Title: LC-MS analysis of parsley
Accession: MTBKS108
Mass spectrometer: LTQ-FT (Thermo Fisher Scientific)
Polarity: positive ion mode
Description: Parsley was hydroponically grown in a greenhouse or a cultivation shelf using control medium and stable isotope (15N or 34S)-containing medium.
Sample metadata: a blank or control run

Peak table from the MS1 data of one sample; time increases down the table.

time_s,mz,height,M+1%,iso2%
3382,650.0370,7.0e3,-,-
3382,480.4708,5.8e3,-,-
3389,581.6209,6.0e3,-,-
3389,650.0442,5.6e3,-,-
3396,526.2031,7.1e3,-,-
3399,581.5880,6.8e3,-,-
3399,650.0073,6.2e3,-,-
3399,392.2872,6.1e3,-,-
3399,480.4453,5.0e3,-,-
3403,526.2194,7.0e3,-,-
3403,650.0295,6.1e3,-,-
3403,480.4604,5.1e3,-,-
3405,581.6233,7.6e3,-,-
3405,526.2323,7.5e3,-,-
3405,480.4723,5.7e3,-,-
3408,650.0461,6.8e3,-,-
3412,392.2873,5.8e3,-,-
3412,581.6316,4.9e3,-,-
3417,266.2325,1.1e4,-,-
3419,581.5922,7.3e3,-,-
3421,736.6908,4.6e3,-,-
3424,249.2059,9.2e3,-,-
3424,526.2041,7.2e3,-,-
3424,480.4488,4.8e3,-,-
3428,581.6139,8.0e3,-,-
3428,526.2244,7.4e3,-,-
3428,613.9284,5.0e3,-,-
3433,581.6029,7.3e3,-,-
3433,480.4618,5.8e3,-,-
3437,581.6205,7.1e3,-,-
3437,526.2299,6.7e3,-,-
3437,480.4717,5.1e3,-,-
3437,736.7121,4.8e3,-,-
3442,249.2058,9.2e3,14,-
3442,650.0586,5.8e3,-,-
3442,581.6325,5.7e3,-,-
3442,526.2397,5.3e3,-,-
3453,526.1929,6.6e3,-,-
3453,581.5796,6.4e3,-,-
3453,649.9979,5.5e3,-,-
3455,581.5890,7.1e3,-,-
3458,526.2013,7.2e3,-,-
3458,480.4456,5.3e3,-,-
3460,526.2084,4.7e3,-,-
3465,650.0114,6.9e3,-,-
3465,392.2873,5.4e3,-,-
3465,690.6357,4.7e3,-,-
3467,324.2068,8.0e3,-,-
3467,613.9001,5.0e3,-,-
3485,581.6227,6.6e3,-,-
3485,526.2307,6.6e3,-,-
3485,650.0418,5.7e3,-,-
3494,581.6125,7.0e3,-,-
3494,526.2218,6.6e3,-,-
3496,526.2128,7.3e3,-,-
3496,650.0330,7.1e3,-,-
3496,480.4567,5.6e3,-,-
3496,613.9163,5.5e3,-,-
3503,392.2874,5.9e3,-,-
3508,581.5913,6.6e3,-,-
3508,526.2041,6.4e3,-,-
3508,613.8999,5.0e3,-,-
3510,690.6505,5.0e3,-,-
3510,1381.2590,4.8e3,-,-
3515,581.5780,6.6e3,-,-
3515,526.1923,5.5e3,-,-
3521,526.2156,6.6e3,-,-
3524,480.4502,5.5e3,-,-
3526,690.6393,4.8e3,-,-
3533,581.5926,7.8e3,-,-
3533,526.2026,6.6e3,-,-
3533,650.0104,6.5e3,-,-
3533,613.9002,5.1e3,-,-
3535,650.0613,6.1e3,-,-
3535,480.4913,6.1e3,-,-
3537,249.2060,9.0e3,-,-
3537,581.6048,7.6e3,-,-
3545,581.6232,7.1e3,-,-
3545,526.2333,6.2e3,-,-
3545,736.7160,5.1e3,-,-
3545,613.9342,5.0e3,-,-
3551,581.5872,7.3e3,-,-
3551,526.1994,7.3e3,-,-
3551,324.2068,7.2e3,-,-
3551,650.0064,6.2e3,-,-
3551,480.4450,5.1e3,-,-
3551,613.8968,4.9e3,-,-
3556,736.7036,4.7e3,-,-
3558,581.6130,6.9e3,-,-
3558,650.0362,6.4e3,-,-
3558,526.2228,6.3e3,-,-
3558,480.4654,4.8e3,-,-
3558,1381.2621,4.8e3,-,-
3558,613.9245,4.7e3,-,-
3561,324.2069,7.8e3,-,-
3563,581.5996,8.2e3,-,-
3565,266.2325,1.1e4,17,-
3565,526.2113,7.6e3,-,-
3565,650.0211,6.7e3,-,-
3574,581.5738,5.3e3,-,-
